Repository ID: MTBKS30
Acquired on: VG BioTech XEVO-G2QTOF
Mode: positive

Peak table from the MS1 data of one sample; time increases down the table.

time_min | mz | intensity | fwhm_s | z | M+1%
4.80 | 1298.419 | 1.3e3 | 1 | - | -
4.80 | 620.249 | 1.0e3 | 1 | - | -
4.80 | 635.233 | 1.0e3 | 3 | - | -
4.80 | 576.256 | 5.4e2 | 1 | 1 | 44
4.80 | 762.255 | 4.5e2 | 1 | - | -
4.80 | 631.213 | 4.9e2 | 4 | - | -
4.81 | 604.259 | 1.0e3 | 1 | - | -
4.81 | 665.213 | 5.2e2 | 1 | - | -
4.81 | 576.267 | 8.2e2 | 1 | - | -
4.81 | 664.189 | 6.7e2 | 2 | - | -
4.81 | 606.264 | 5.3e2 | 1 | - | -
4.81 | 588.258 | 4.8e2 | 1 | - | -
4.81 | 570.250 | 4.7e2 | 3 | - | -
4.82 | 158.005 | 4.7e2 | 1 | - | -
4.82 | 761.291 | 7.8e2 | 1 | - | -
4.82 | 604.267 | 6.8e2 | 1 | 1 | 40
4.82 | 778.279 | 4.7e2 | 2 | - | -
4.82 | 1340.448 | 1.1e3 | 1 | - | -
4.82 | 661.247 | 1.0e3 | 3 | - | -
4.82 | 1457.532 | 5.0e2 | 1 | 1 | 86
4.82 | 635.251 | 5.6e2 | 0 | - | -
4.83 | 672.231 | 8.0e2 | 1 | 1 | 50
4.83 | 620.255 | 6.8e2 | 1 | - | -
4.83 | 631.199 | 5.2e2 | 2 | - | -
4.83 | 632.239 | 4.3e2 | 1 | - | -
4.83 | 1351.489 | 5.3e2 | 1 | 1 | 50
4.83 | 836.303 | 5.5e2 | 2 | - | -
4.83 | 665.207 | 5.2e2 | 1 | - | -
4.83 | 322.634 | 4.7e2 | 1 | 2 | 44
4.83 | 1341.445 | 4.3e2 | 1 | - | -
4.83 | 1457.551 | 5.1e2 | 2 | 1 | 68
4.83 | 810.342 | 5.1e2 | 1 | 1 | 41
4.83 | 1296.452 | 4.6e2 | 0 | - | -
4.84 | 693.237 | 1.1e3 | 2 | - | -
4.84 | 664.261 | 1.0e3 | 1 | - | -
4.84 | 620.244 | 5.3e2 | 1 | - | -
4.84 | 673.218 | 6.8e2 | 1 | - | -
4.84 | 1339.465 | 6.5e2 | 1 | - | -
4.84 | 553.249 | 5.2e2 | 1 | - | -
4.84 | 527.188 | 4.5e2 | 1 | - | -
4.84 | 761.265 | 1.2e3 | 2 | - | -
4.84 | 836.285 | 9.4e2 | 1 | 1 | 29
4.84 | 664.272 | 6.0e2 | 1 | - | -
4.84 | 762.277 | 5.0e2 | 1 | - | -
4.84 | 1379.443 | 4.7e2 | 1 | 1 | 77
4.85 | 565.205 | 5.2e2 | 3 | - | -
4.85 | 158.003 | 6.6e2 | 2 | - | -
4.85 | 627.188 | 4.4e2 | 1 | - | -
4.85 | 509.187 | 9.2e2 | 2 | - | -
4.85 | 677.243 | 5.2e2 | 1 | - | -
4.86 | 627.175 | 5.1e2 | 3 | - | -
4.86 | 664.231 | 4.2e2 | 2 | - | -
4.86 | 835.269 | 1.2e3 | 1 | 1 | 59
4.86 | 663.273 | 7.1e2 | 2 | - | -
4.86 | 672.214 | 1.3e3 | 1 | - | -
4.86 | 693.219 | 6.7e2 | 1 | 1 | 23
4.86 | 158.003 | 5.2e2 | 1 | - | -
4.86 | 677.252 | 4.3e2 | 1 | - | -
4.87 | 808.333 | 8.2e2 | 2 | - | -
4.87 | 527.194 | 5.5e2 | 1 | 1 | 32
4.87 | 111.017 | 4.9e2 | 1 | - | -
4.87 | 662.238 | 1.3e3 | 1 | - | -
4.87 | 808.318 | 9.1e2 | 1 | - | -
4.87 | 679.233 | 7.8e2 | 2 | - | -
4.87 | 834.308 | 5.8e2 | 1 | - | -
4.87 | 209.154 | 1.1e3 | 3 | - | -
4.87 | 649.152 | 7.2e2 | 2 | - | -
4.87 | 163.039 | 4.9e2 | 2 | - | -
4.87 | 301.626 | 7.0e2 | 1 | - | -
4.87 | 1104.441 | 6.1e2 | 1 | - | -
4.87 | 836.278 | 5.2e2 | 1 | - | -
4.87 | 511.181 | 4.7e2 | 1 | - | -
4.87 | 495.163 | 4.6e2 | 1 | - | -
4.88 | 1338.402 | 7.2e2 | 1 | - | -
4.88 | 835.297 | 5.0e2 | 1 | - | -
4.88 | 1295.381 | 1.2e3 | 0 | - | -
4.88 | 636.321 | 7.5e2 | 3 | - | -
4.88 | 620.253 | 6.2e2 | 1 | 1 | 45
4.88 | 634.738 | 5.3e2 | 1 | - | -
4.88 | 1338.434 | 7.3e2 | 1 | 1 | 43
4.88 | 636.310 | 5.7e2 | 2 | - | -
4.89 | 1277.420 | 4.3e2 | 1 | - | -
4.89 | 301.623 | 1.1e3 | 2 | - | -
4.89 | 1284.892 | 5.7e2 | 2 | - | -
4.89 | 663.258 | 4.7e2 | 1 | - | -
4.89 | 112.017 | 4.2e2 | 4 | - | -
4.89 | 1285.901 | 1.1e3 | 2 | 1 | 72
4.89 | 652.229 | 6.8e2 | 2 | - | -
4.89 | 158.001 | 5.3e2 | 1 | - | -
4.89 | 611.172 | 4.6e2 | 1 | - | -
4.89 | 808.321 | 5.5e2 | 1 | - | -
4.89 | 1277.386 | 4.7e2 | 1 | - | -
4.89 | 531.221 | 4.5e2 | 2 | - | -
4.89 | 662.245 | 1.1e3 | 2 | - | -
4.89 | 609.171 | 8.6e2 | 1 | - | -
4.89 | 634.729 | 6.6e2 | 1 | 1 | 40
4.89 | 1058.428 | 4.5e2 | 1 | - | -
4.90 | 110.019 | 4.6e2 | 1 | - | -
4.90 | 1298.418 | 4.3e2 | 1 | - | -
4.90 | 531.230 | 4.1e2 | 1 | - | -
4.90 | 1286.407 | 1.1e3 | 2 | 1 | 36
4.90 | 652.208 | 9.2e2 | 2 | - | -
4.90 | 1186.543 | 7.1e2 | 2 | 1 | 61
4.90 | 1276.384 | 9.7e2 | 3 | 1 | 67
4.90 | 632.199 | 7.9e2 | 1 | - | -
4.90 | 1186.515 | 6.6e2 | 1 | - | -
4.90 | 635.237 | 6.6e2 | 1 | - | -
4.90 | 1267.462 | 4.4e2 | 2 | - | -
4.90 | 1106.414 | 1.1e3 | 2 | - | -
4.90 | 513.211 | 4.9e2 | 1 | - | -
4.91 | 1187.535 | 4.2e2 | 1 | - | -
4.91 | 511.191 | 1.2e3 | 1 | 1 | 33
4.91 | 652.221 | 9.9e2 | 1 | - | -
4.91 | 662.233 | 6.3e2 | 2 | - | -
4.91 | 631.194 | 1.1e3 | 1 | - | -
4.91 | 111.020 | 6.3e2 | 2 | - | -
4.91 | 1285.409 | 6.2e2 | 2 | - | -
4.91 | 1275.392 | 5.1e2 | 1 | - | -
4.91 | 323.260 | 4.2e2 | 1 | - | -
4.91 | 495.161 | 1.4e3 | 2 | - | -
4.91 | 618.265 | 4.2e2 | 1 | - | -
4.91 | 549.116 | 6.2e2 | 1 | - | -
4.91 | 502.261 | 5.9e2 | 1 | - | -
4.91 | 581.208 | 5.4e2 | 2 | - | -
4.91 | 1284.905 | 4.6e2 | 1 | - | -
4.91 | 495.197 | 4.3e2 | 1 | - | -
4.92 | 629.189 | 7.0e2 | 2 | - | -
4.92 | 1275.369 | 9.0e2 | 2 | 1 | 49
4.92 | 1276.425 | 5.7e2 | 3 | - | -
4.92 | 549.126 | 1.2e3 | 2 | - | -
4.92 | 502.277 | 6.3e2 | 1 | 1 | 31
4.92 | 611.183 | 5.3e2 | 1 | - | -
4.93 | 565.186 | 6.6e2 | 1 | - | -
4.93 | 359.279 | 8.0e2 | 3 | - | -
4.93 | 422.185 | 6.4e2 | 2 | - | -
4.93 | 339.258 | 4.5e2 | 1 | - | -
4.93 | 403.178 | 8.6e2 | 1 | - | -
4.93 | 581.170 | 5.5e2 | 2 | - | -
4.93 | 1275.341 | 4.7e2 | 2 | - | -
4.93 | 651.218 | 4.6e2 | 1 | - | -
4.93 | 618.229 | 8.2e2 | 2 | - | -
4.94 | 339.249 | 5.0e2 | 2 | - | -
4.94 | 629.176 | 1.0e3 | 1 | - | -
4.94 | 666.196 | 4.3e2 | 1 | - | -
4.94 | 618.237 | 9.7e2 | 2 | 1 | 44
4.94 | 512.198 | 6.3e2 | 1 | - | -
4.94 | 1253.326 | 5.3e2 | 1 | - | -
4.94 | 137.096 | 9.2e2 | 3 | - | -
4.94 | 650.227 | 8.7e2 | 1 | - | -
4.94 | 467.208 | 6.8e2 | 2 | - | -
4.94 | 125.059 | 4.7e2 | 3 | - | -
4.94 | 1154.343 | 4.6e2 | 1 | 1 | 42
4.94 | 1172.365 | 7.0e2 | 3 | 1 | 56
4.94 | 630.280 | 5.5e2 | 1 | 1 | 42
4.94 | 581.196 | 4.6e2 | 1 | 1 | 33
4.95 | 1253.345 | 6.6e2 | 1 | - | -
4.95 | 1272.344 | 6.4e2 | 2 | 1 | 61
4.95 | 459.215 | 5.5e2 | 2 | - | -
4.95 | 321.243 | 6.4e2 | 3 | - | -
4.95 | 511.206 | 1.1e3 | 1 | - | -
4.95 | 493.185 | 7.0e2 | 3 | - | -
4.95 | 610.187 | 6.4e2 | 1 | - | -
4.95 | 549.118 | 5.5e2 | 1 | - | -
4.95 | 211.166 | 4.4e2 | 1 | - | -
4.95 | 1169.381 | 1.2e3 | 1 | - | -
4.95 | 547.210 | 7.3e2 | 3 | - | -
4.95 | 621.267 | 5.0e2 | 1 | - | -
4.96 | 629.176 | 7.9e2 | 1 | - | -
4.96 | 591.152 | 7.9e2 | 3 | - | -
4.96 | 1071.404 | 6.7e2 | 1 | - | -
4.96 | 422.190 | 5.1e2 | 1 | - | -
4.96 | 834.262 | 5.0e2 | 2 | - | -
4.96 | 834.271 | 9.5e2 | 1 | - | -
4.96 | 321.237 | 6.0e2 | 1 | - | -
4.96 | 211.173 | 5.9e2 | 1 | - | -
4.96 | 678.254 | 6.2e2 | 2 | - | -
4.96 | 630.275 | 1.3e3 | 3 | - | -
4.96 | 1172.390 | 5.2e2 | 3 | - | -
4.97 | 1252.287 | 5.7e2 | 1 | - | -
4.97 | 463.176 | 4.9e2 | 1 | 1 | 33
4.97 | 440.199 | 6.3e2 | 1 | - | -
4.97 | 193.159 | 5.9e2 | 2 | - | -
4.97 | 530.207 | 5.2e2 | 1 | - | -
4.97 | 835.284 | 5.1e2 | 1 | - | -
4.97 | 1172.340 | 4.2e2 | 1 | - | -
4.97 | 163.039 | 1.1e3 | 4 | - | -
4.97 | 667.194 | 4.9e2 | 5 | - | -
4.97 | 459.234 | 4.9e2 | 1 | - | -
4.97 | 1053.377 | 1.1e3 | 1 | 1 | 50
4.97 | 459.221 | 9.1e2 | 2 | 1 | 25
4.97 | 648.166 | 6.6e2 | 2 | - | -
4.97 | 177.054 | 5.6e2 | 1 | - | -
4.97 | 497.216 | 4.6e2 | 4 | - | -
4.97 | 417.148 | 4.4e2 | 3 | - | -
4.97 | 565.164 | 4.2e2 | 0 | - | -
4.97 | 649.205 | 5.6e2 | 1 | - | -
4.97 | 465.192 | 5.4e2 | 2 | - | -
4.98 | 631.273 | 5.3e2 | 3 | - | -
4.98 | 1249.821 | 4.7e2 | 2 | 1 | 75
4.98 | 211.169 | 1.2e3 | 3 | 1 | 15
4.98 | 492.174 | 9.6e2 | 2 | - | -
4.98 | 648.198 | 1.1e3 | 1 | - | -
4.98 | 834.290 | 7.2e2 | 1 | 1 | 33
4.98 | 463.171 | 5.6e2 | 1 | - | -
4.98 | 530.200 | 5.1e2 | 5 | - | -
4.98 | 1072.391 | 7.7e2 | 3 | - | -
4.98 | 613.200 | 4.7e2 | 1 | - | -
4.98 | 1154.354 | 7.3e2 | 2 | - | -
4.98 | 678.265 | 5.8e2 | 1 | - | -
4.99 | 621.255 | 8.9e2 | 1 | 1 | 45
4.99 | 249.185 | 7.1e2 | 2 | - | -
4.99 | 492.181 | 8.1e2 | 2 | - | -
4.99 | 1054.396 | 5.2e2 | 1 | 1 | 36
4.99 | 465.184 | 4.5e2 | 1 | - | -
4.99 | 628.172 | 8.7e2 | 1 | - | -
4.99 | 463.177 | 6.6e2 | 2 | 1 | 32
4.99 | 417.155 | 4.4e2 | 1 | - | -
5.00 | 233.188 | 4.3e2 | 2 | - | -
5.00 | 649.198 | 7.0e2 | 2 | - | -
5.00 | 209.150 | 4.5e2 | 1 | - | -
5.00 | 1071.383 | 9.4e2 | 3 | - | -
5.00 | 610.141 | 7.7e2 | 1 | - | -
5.00 | 482.193 | 4.4e2 | 3 | - | -
5.00 | 393.247 | 4.2e2 | 1 | - | -
5.00 | 568.219 | 4.2e2 | 3 | - | -
5.00 | 1053.384 | 8.7e2 | 2 | - | -
5.00 | 628.188 | 4.9e2 | 1 | - | -
5.01 | 1154.359 | 6.2e2 | 3 | - | -
5.01 | 778.268 | 4.9e2 | 1 | 1 | 40
5.01 | 666.185 | 1.3e3 | 6 | - | -
5.01 | 1171.342 | 9.9e2 | 2 | - | -
5.02 | 1252.304 | 6.5e2 | 3 | - | -
5.02 | 492.168 | 6.3e2 | 3 | - | -
5.02 | 163.040 | 5.3e2 | 2 | - | -
5.02 | 581.205 | 5.3e2 | 1 | - | -
5.03 | 666.194 | 1.2e3 | 1 | - | -
5.03 | 1053.365 | 5.4e2 | 1 | - | -
5.03 | 662.249 | 4.3e2 | 1 | - | -
5.03 | 568.227 | 4.2e2 | 1 | - | -
5.03 | 778.259 | 1.0e3 | 3 | - | -
5.03 | 628.158 | 6.5e2 | 2 | - | -
5.03 | 145.102 | 6.2e2 | 2 | - | -
5.03 | 1071.361 | 4.8e2 | 1 | - | -
5.03 | 175.148 | 6.7e2 | 2 | - | -
5.03 | 547.205 | 7.2e2 | 3 | - | -
5.03 | 1252.329 | 5.4e2 | 2 | - | -
5.03 | 145.100 | 5.1e2 | 3 | - | -
5.03 | 159.117 | 5.4e2 | 2 | - | -
5.03 | 646.275 | 5.4e2 | 1 | 1 | 42
5.04 | 307.265 | 4.9e2 | 1 | - | -
5.04 | 551.232 | 4.5e2 | 1 | - | -
5.04 | 1071.394 | 4.3e2 | 1 | - | -
5.04 | 610.147 | 6.5e2 | 1 | 1 | 34
5.04 | 1171.385 | 4.2e2 | 2 | - | -
5.04 | 610.154 | 1.0e3 | 3 | - | -
5.04 | 648.219 | 6.5e2 | 3 | - | -
5.04 | 1152.373 | 8.1e2 | 1 | - | -
5.04 | 471.278 | 4.5e2 | 3 | - | -
5.04 | 339.252 | 4.3e2 | 3 | - | -
5.05 | 1251.335 | 9.5e2 | 1 | - | -
5.05 | 435.251 | 5.4e2 | 2 | - | -
5.05 | 777.234 | 9.8e2 | 1 | - | -
5.05 | 587.256 | 6.5e2 | 1 | - | -
5.05 | 646.263 | 5.6e2 | 2 | - | -
5.05 | 237.183 | 4.6e2 | 3 | - | -
5.05 | 511.195 | 8.9e2 | 1 | - | -
5.05 | 453.265 | 5.5e2 | 2 | - | -
5.05 | 133.101 | 4.4e2 | 4 | - | -
5.05 | 161.131 | 4.5e2 | 1 | - | -
5.06 | 595.183 | 1.3e3 | 1 | 1 | 32
5.06 | 1251.291 | 6.3e2 | 1 | - | -
5.06 | 587.244 | 5.0e2 | 2 | - | -
5.06 | 1250.337 | 1.0e3 | 1 | - | -
5.06 | 546.215 | 9.7e2 | 1 | - | -
5.06 | 498.218 | 9.9e2 | 3 | - | -
5.06 | 1134.351 | 7.7e2 | 1 | - | -
5.06 | 1153.339 | 6.0e2 | 1 | - | -
5.06 | 479.208 | 4.6e2 | 2 | - | -
5.07 | 590.137 | 7.1e2 | 1 | - | -
5.07 | 284.127 | 6.2e2 | 3 | - | -
5.07 | 604.265 | 5.6e2 | 3 | 1 | 29
5.07 | 614.203 | 1.1e3 | 1 | - | -
5.07 | 725.383 | 6.9e2 | 1 | - | -
5.07 | 620.290 | 4.6e2 | 3 | 1 | 33
5.07 | 221.120 | 5.2e2 | 1 | - | -
5.07 | 604.255 | 5.4e2 | 1 | - | -
5.07 | 595.171 | 4.9e2 | 1 | - | -
5.07 | 630.266 | 4.9e2 | 1 | - | -
5.07 | 666.181 | 4.3e2 | 1 | - | -
5.08 | 1035.369 | 6.3e2 | 2 | - | -
5.08 | 637.182 | 1.0e3 | 3 | 1 | 27
5.08 | 249.150 | 8.7e2 | 3 | - | -
5.08 | 1231.324 | 5.7e2 | 1 | - | -
5.08 | 284.132 | 4.3e2 | 1 | - | -
5.08 | 614.200 | 1.0e3 | 1 | - | -
5.08 | 1231.298 | 9.4e2 | 2 | 1 | 54
5.08 | 441.302 | 4.2e2 | 2 | - | -
5.08 | 595.184 | 1.2e3 | 1 | - | -
5.08 | 1153.355 | 6.0e2 | 1 | - | -
5.08 | 1169.338 | 4.6e2 | 1 | - | -
5.08 | 529.205 | 6.0e2 | 1 | - | -
5.09 | 485.258 | 7.6e2 | 1 | - | -
5.09 | 1117.349 | 5.1e2 | 1 | - | -
5.09 | 663.110 | 4.7e2 | 1 | - | -
5.09 | 521.199 | 4.4e2 | 2 | - | -
5.09 | 539.210 | 1.3e3 | 2 | 1 | 27
5.09 | 1019.353 | 1.2e3 | 1 | - | -
5.09 | 560.269 | 8.5e2 | 2 | - | -
5.09 | 550.206 | 7.7e2 | 2 | - | -
5.09 | 610.160 | 5.4e2 | 1 | - | -
5.09 | 643.189 | 4.5e2 | 2 | - | -
5.10 | 630.276 | 6.6e2 | 1 | - | -
5.10 | 333.099 | 5.8e2 | 4 | - | -
5.10 | 545.203 | 6.1e2 | 1 | - | -
5.10 | 192.144 | 5.0e2 | 2 | - | -
5.11 | 1117.316 | 1.2e3 | 1 | - | -
5.11 | 509.126 | 5.5e2 | 2 | - | -
5.11 | 637.172 | 5.4e2 | 3 | - | -
5.11 | 439.139 | 4.7e2 | 2 | - | -
5.11 | 1135.345 | 4.7e2 | 1 | - | -
5.11 | 725.388 | 8.5e2 | 2 | - | -
5.11 | 663.102 | 4.2e2 | 1 | - | -
5.11 | 512.192 | 8.2e2 | 4 | - | -
5.11 | 550.212 | 9.7e2 | 1 | 1 | 43
5.11 | 630.280 | 5.2e2 | 0 | - | -
5.11 | 725.399 | 5.0e2 | 1 | - | -
5.11 | 642.187 | 1.3e3 | 4 | - | -
5.11 | 609.170 | 7.7e2 | 1 | - | -
5.11 | 379.105 | 5.5e2 | 3 | - | -
5.12 | 591.143 | 7.3e2 | 3 | - | -
5.12 | 663.121 | 6.6e2 | 4 | - | -
5.12 | 483.202 | 5.4e2 | 1 | - | -
5.12 | 560.280 | 4.8e2 | 1 | - | -
5.12 | 464.179 | 5.5e2 | 3 | 1 | 33
5.12 | 1020.381 | 4.9e2 | 2 | - | -
5.12 | 1238.367 | 7.6e2 | 1 | 1 | 70
5.12 | 635.223 | 6.2e2 | 3 | - | -
5.13 | 1019.342 | 9.0e2 | 1 | - | -
5.13 | 581.206 | 1.1e3 | 2 | - | -
5.13 | 1089.368 | 4.7e2 | 1 | - | -
5.13 | 650.192 | 1.0e3 | 1 | - | -
5.13 | 550.211 | 7.5e2 | 2 | - | -
5.13 | 219.174 | 4.2e2 | 2 | - | -
5.13 | 493.173 | 1.3e3 | 1 | - | -
5.13 | 1090.380 | 7.5e2 | 1 | - | -
5.13 | 1212.430 | 4.7e2 | 1 | 1 | 68
5.13 | 1238.354 | 7.2e2 | 1 | - | -
5.13 | 483.189 | 5.4e2 | 2 | - | -
5.13 | 643.187 | 4.2e2 | 1 | - | -
5.14 | 626.266 | 8.6e2 | 1 | 1 | 44
5.14 | 1259.376 | 4.5e2 | 1 | - | -
5.14 | 512.198 | 5.9e2 | 1 | - | -
5.14 | 1212.420 | 5.2e2 | 1 | - | -
5.14 | 623.149 | 1.2e3 | 4 | - | -
5.14 | 1090.403 | 5.7e2 | 1 | - | -
5.15 | 362.101 | 1.0e3 | 1 | - | -
5.15 | 650.169 | 7.4e2 | 2 | - | -
5.15 | 1117.348 | 4.5e2 | 1 | - | -
5.15 | 1090.364 | 4.4e2 | 1 | - | -
5.15 | 1089.380 | 9.5e2 | 2 | - | -
5.15 | 1258.347 | 5.0e2 | 1 | - | -
5.15 | 642.195 | 1.1e3 | 1 | - | -
5.15 | 626.259 | 7.5e2 | 1 | - | -
5.15 | 611.163 | 6.1e2 | 1 | - | -
5.15 | 610.156 | 5.0e2 | 1 | - | -
5.16 | 623.162 | 6.3e2 | 1 | - | -
5.16 | 610.248 | 4.8e2 | 1 | - | -
5.16 | 624.149 | 4.5e2 | 1 | - | -
5.16 | 463.171 | 5.8e2 | 2 | - | -
5.16 | 163.038 | 4.4e2 | 1 | - | -
5.17 | 611.184 | 1.2e3 | 1 | - | -
5.17 | 201.158 | 5.2e2 | 1 | - | -
5.17 | 512.198 | 9.0e2 | 1 | - | -
5.17 | 1257.368 | 4.9e2 | 1 | - | -
5.17 | 593.171 | 8.2e2 | 3 | - | -
5.17 | 663.114 | 6.8e2 | 5 | - | -
5.17 | 1119.354 | 6.1e2 | 2 | - | -
5.17 | 624.138 | 4.4e2 | 2 | - | -
5.18 | 1115.338 | 1.3e3 | 1 | - | -
5.18 | 525.177 | 1.2e3 | 2 | - | -
5.18 | 1133.331 | 1.0e3 | 2 | 1 | 54
5.18 | 642.199 | 8.4e2 | 1 | - | -
5.18 | 473.159 | 5.3e2 | 2 | - | -
5.18 | 1134.342 | 5.0e2 | 1 | - | -
5.18 | 219.173 | 4.9e2 | 2 | - | -
5.19 | 201.164 | 7.6e2 | 5 | - | -
5.19 | 564.178 | 5.7e2 | 1 | - | -
5.19 | 482.180 | 4.5e2 | 1 | - | -
5.19 | 361.083 | 5.6e2 | 1 | - | -
5.19 | 473.154 | 5.0e2 | 3 | 1 | 41
5.19 | 1133.347 | 7.5e2 | 3 | - | -
5.19 | 439.276 | 6.7e2 | 1 | 1 | 46
5.19 | 646.239 | 5.9e2 | 1 | - | -
5.19 | 530.231 | 5.3e2 | 1 | - | -
5.19 | 624.151 | 4.9e2 | 1 | - | -
5.19 | 1135.346 | 8.9e2 | 3 | 1 | 76
5.20 | 537.225 | 5.5e2 | 2 | - | -
5.20 | 670.217 | 4.4e2 | 1 | - | -
5.20 | 239.129 | 4.3e2 | 2 | - | -
5.20 | 439.288 | 1.1e3 | 3 | - | -
